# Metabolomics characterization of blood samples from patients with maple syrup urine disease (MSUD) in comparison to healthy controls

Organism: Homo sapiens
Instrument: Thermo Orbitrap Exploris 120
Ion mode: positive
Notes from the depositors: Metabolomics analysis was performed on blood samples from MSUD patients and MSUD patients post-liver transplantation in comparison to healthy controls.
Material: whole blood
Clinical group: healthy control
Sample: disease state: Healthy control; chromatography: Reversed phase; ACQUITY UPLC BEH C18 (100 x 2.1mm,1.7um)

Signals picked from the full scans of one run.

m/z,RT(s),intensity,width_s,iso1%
294.0953,34,5.3e5,1,-
154.0587,34,2.9e5,2,-
245.1356,34,2.6e5,2,-
245.0610,34,2.5e5,2,-
250.1529,34,2.2e5,2,-
306.0933,34,1.6e5,3,-
446.1870,34,1.3e5,2,-
204.0866,34,1.1e6,5,11
74.0964,34,3.5e5,4,-
317.0559,34,3.0e5,7,-
262.1033,34,2.8e5,3,-
406.0419,34,1.8e5,4,-
143.0340,34,1.6e5,5,-
482.1982,34,1.6e5,2,-
493.0628,34,1.5e5,2,-
686.3069,34,1.1e5,2,-
406.1569,34,1.0e5,2,-
291.1664,34,9.3e5,2,13
477.0791,34,5.3e5,2,19
205.0819,34,3.8e5,3,-
608.1487,34,2.1e5,3,-
269.1245,34,1.6e5,2,-
381.9861,35,6.8e5,9,-
186.0761,35,4.0e5,3,-
443.9864,35,3.4e5,4,-
461.0728,35,3.0e5,3,-
458.1871,35,1.8e5,2,-
688.1262,35,1.5e5,2,-
516.0078,35,1.4e5,3,-
513.0557,35,1.4e5,2,-
353.0357,35,1.4e5,7,-
191.1026,35,4.3e5,4,-
769.1699,35,2.6e5,3,40
87.0442,35,2.4e5,3,-
383.9830,35,2.4e5,7,-
162.0761,35,1.5e5,4,-
349.0176,35,1.4e6,6,-
188.1030,35,7.1e5,3,-
347.0121,35,7.0e5,3,-
351.0129,35,4.6e5,6,-
